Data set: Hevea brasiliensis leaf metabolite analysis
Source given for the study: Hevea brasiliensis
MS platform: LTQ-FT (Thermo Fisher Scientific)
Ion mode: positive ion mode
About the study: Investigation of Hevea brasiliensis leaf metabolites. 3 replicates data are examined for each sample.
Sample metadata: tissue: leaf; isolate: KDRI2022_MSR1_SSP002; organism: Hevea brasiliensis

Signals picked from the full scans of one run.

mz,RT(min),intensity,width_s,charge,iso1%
819.987,33.38,4.5e3,92,-,-
821.863,33.42,3.1e3,109,-,-
543.184,33.48,9.3e3,20,-,-
568.239,33.48,4.6e3,9,-,-
203.096,33.48,3.4e3,42,-,-
729.276,33.51,1.3e4,7,-,-
304.634,33.51,9.5e3,26,-,-
311.001,33.51,5.6e3,27,-,-
376.022,33.51,3.8e3,19,-,-
821.391,33.51,3.8e3,32,2,116
540.593,33.51,3.5e3,70,-,-
812.402,33.51,2.7e3,15,-,-
769.269,33.54,1.3e4,9,-,-
764.313,33.54,1.0e4,7,-,-
405.208,33.54,8.4e3,28,-,-
355.173,33.54,6.4e3,21,-,-
635.296,33.54,4.4e3,9,-,-
312.998,33.54,3.4e3,35,-,-
611.278,33.60,3.8e3,29,-,-
469.354,33.67,2.3e4,16,1,38
371.206,33.70,2.1e4,7,-,-
236.185,33.70,1.7e4,7,-,-
272.191,33.70,5.9e3,49,-,-
309.004,33.73,6.9e3,17,-,-
236.184,33.76,1.8e4,60,-,-
393.185,33.76,1.3e4,10,-,-
371.197,33.76,8.3e3,14,-,-
810.844,33.76,3.4e3,14,-,-
393.178,33.78,1.3e4,14,-,-
388.223,33.78,7.5e3,10,-,-
388.229,33.78,6.7e3,12,-,-
455.159,33.81,1.0e4,10,-,-
818.968,33.81,5.3e3,62,-,-
718.255,33.81,5.0e3,17,-,-
816.943,33.81,4.9e3,86,-,-
625.267,33.81,3.7e3,50,-,-
611.216,33.81,2.7e3,32,-,-
843.408,33.81,2.7e3,14,-,-
304.641,33.84,1.4e4,46,-,-
816.970,33.84,7.3e3,37,-,-
607.215,33.84,7.0e3,12,-,-
405.459,33.84,6.2e3,21,-,-
1118.692,33.84,3.4e3,29,-,-
223.405,33.84,3.0e3,17,-,-
469.354,33.86,2.0e4,12,-,-
817.990,33.86,7.7e3,68,-,-
405.208,33.86,5.3e3,9,-,-
379.038,33.90,2.1e4,12,-,-
821.864,33.90,2.7e3,30,-,-
236.184,33.93,2.0e4,19,-,-
764.300,33.93,6.5e3,14,-,-
818.413,33.93,4.0e3,25,2,83
814.989,33.96,2.1e4,153,-,-
405.196,33.96,9.0e3,72,-,-
405.208,33.96,8.0e3,12,-,-
769.254,33.96,6.9e3,11,1,45
553.930,33.96,5.8e3,40,-,-
729.263,33.96,5.4e3,7,-,-
729.241,33.96,5.3e3,9,-,-
769.230,33.96,5.2e3,15,-,-
814.945,33.96,4.8e3,112,-,-
818.939,33.96,3.3e3,55,-,-
382.029,33.99,7.1e3,53,-,-
764.275,33.99,3.9e3,17,-,-
380.042,33.99,3.1e3,68,-,-
655.236,34.02,8.4e3,12,-,-
311.001,34.02,7.0e3,13,-,-
229.141,34.02,4.6e3,15,-,-
650.281,34.02,4.5e3,12,-,-
820.980,34.02,4.3e3,65,-,-
270.133,34.02,2.9e3,29,-,-
311.995,34.05,1.8e4,74,-,-
249.206,34.05,1.2e4,21,-,-
598.250,34.05,9.2e3,10,-,-
815.993,34.05,9.1e3,81,-,-
812.992,34.05,9.1e3,107,1,31
471.075,34.05,7.5e3,10,-,-
471.084,34.05,6.9e3,10,-,-
405.447,34.05,6.7e3,48,-,-
311.988,34.05,5.9e3,25,-,-
298.189,34.05,4.8e3,38,-,-
608.267,34.05,4.1e3,55,-,-
562.320,34.05,3.8e3,52,-,-
203.091,34.05,3.3e3,44,-,-
266.233,34.08,7.6e3,30,-,-
449.094,34.08,7.6e3,10,-,-
449.103,34.08,6.6e3,14,-,-
324.207,34.08,3.2e3,28,-,-
812.977,34.08,3.0e3,30,-,-
812.947,34.08,3.0e3,49,-,-
236.184,34.12,1.7e4,6,-,-
794.325,34.12,1.6e4,8,-,-
759.287,34.12,1.6e4,10,1,50
799.280,34.12,1.1e4,12,-,-
470.357,34.12,1.0e4,30,-,-
272.192,34.12,5.5e3,27,-,-
821.391,34.12,3.5e3,30,2,119
816.986,34.15,2.1e4,154,-,-
814.973,34.15,5.9e3,102,-,-
553.930,34.15,3.4e3,17,-,-
